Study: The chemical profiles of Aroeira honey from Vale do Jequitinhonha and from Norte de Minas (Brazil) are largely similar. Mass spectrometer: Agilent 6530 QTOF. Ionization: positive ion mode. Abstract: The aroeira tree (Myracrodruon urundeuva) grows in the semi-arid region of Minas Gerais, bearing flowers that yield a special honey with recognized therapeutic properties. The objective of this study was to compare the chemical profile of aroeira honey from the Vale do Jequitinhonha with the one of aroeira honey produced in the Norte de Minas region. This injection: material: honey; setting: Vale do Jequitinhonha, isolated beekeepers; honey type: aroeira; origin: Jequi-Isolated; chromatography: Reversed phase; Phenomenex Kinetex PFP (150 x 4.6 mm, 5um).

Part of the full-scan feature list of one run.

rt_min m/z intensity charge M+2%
7.07 176.070 1.4e3 - -
7.07 243.941 9.6e2 - -
7.08 150.112 2.0e3 - -
7.08 136.076 1.3e3 - -
7.08 161.059 1.1e3 - -
7.09 223.063 9.8e2 - -
7.10 428.192 1.5e3 - -
7.10 260.094 9.9e2 - -
7.12 398.181 1.7e3 1 -
7.12 255.270 1.5e3 - -
7.12 319.166 1.2e3 - -
7.12 134.942 1.2e3 - -
7.13 151.085 1.7e3 - -
7.13 309.125 1.4e3 - -
7.13 187.152 1.2e3 - -
7.13 201.123 9.5e2 - -
7.13 501.159 2.4e3 1 -
7.14 309.097 2.8e3 - -
7.14 100.957 2.0e3 - -
7.14 134.060 1.2e3 - -
7.15 512.377 1.7e3 1 -
7.15 271.260 9.3e2 - -
7.16 400.248 1.0e3 - -
7.16 265.024 1.0e3 - -
7.17 152.903 2.0e3 - -
7.17 144.082 1.1e3 - -
7.17 207.032 1.1e3 - -
7.18 145.077 1.4e3 - -
7.18 140.959 1.1e3 - -
7.18 351.079 9.9e2 - -
7.18 484.254 1.1e3 - -
7.19 124.962 1.1e3 - -
7.21 248.128 2.9e3 - -
7.21 382.147 1.6e3 - -
7.21 185.112 1.3e3 - -
7.22 297.242 1.6e3 - -
7.22 299.113 1.5e3 - -
7.22 313.178 9.5e2 - -
7.22 151.029 9.2e2 - -
7.23 134.097 2.3e3 - -
7.23 391.186 1.7e3 - -
7.23 161.062 1.2e3 - -
7.23 305.156 1.0e3 - -
7.24 329.170 1.3e3 - -
7.24 339.106 1.2e3 - -
7.24 441.800 1.1e3 - -
7.24 161.058 1.1e3 - -
7.24 127.038 9.8e2 - -
7.25 173.108 2.5e3 - -
7.25 146.058 1.5e3 - -
7.25 170.996 1.3e3 - -
7.26 311.136 1.4e3 - -
7.26 140.956 1.4e3 - -
7.26 144.102 1.2e3 - -
7.27 286.154 2.5e3 - -
7.27 414.270 1.1e3 - -
7.27 130.030 1.0e3 - -
7.28 306.131 1.9e3 - -
7.28 166.959 1.4e3 - -
7.28 238.106 1.2e3 - -
7.28 109.101 1.2e3 - -
7.28 316.993 1.1e3 - -
7.29 192.101 2.2e3 - -
7.29 148.075 3.4e3 - -
7.29 501.158 2.2e3 - -
7.30 207.115 1.8e3 - -
7.30 225.123 1.8e3 - -
7.30 164.107 1.2e3 - -
7.30 231.082 1.1e3 - -
7.30 311.139 1.1e3 - -
7.31 161.062 1.2e3 - -
7.31 279.159 1.2e3 - -
7.31 223.066 1.0e3 - -
7.32 160.076 3.7e3 - -
7.32 123.117 1.6e3 - -
7.32 137.964 1.6e3 - -
7.32 191.118 1.4e3 - -
7.32 319.162 9.5e2 - -
7.33 208.134 2.2e3 - -
7.33 121.084 1.4e3 - -
7.33 162.126 1.0e3 - -
7.33 160.112 9.5e2 - -
7.34 185.111 1.3e3 - -
7.34 328.138 1.2e3 - -
7.34 129.046 9.4e2 - -
7.34 167.050 3.3e3 - -
7.34 117.058 2.5e3 - -
7.34 123.061 2.3e3 - -
7.34 284.198 2.2e3 - -
7.34 142.086 2.2e3 - -
7.34 108.080 1.3e3 - -
7.34 146.096 9.8e2 - -
7.34 135.043 9.7e2 - -
7.35 111.060 3.6e3 - -
7.35 101.039 3.6e3 - -
7.35 109.045 2.4e3 - -
7.35 365.104 1.7e3 - -
7.35 137.064 1.3e3 - -
7.36 241.944 2.6e3 - -
7.36 333.105 1.5e3 - -
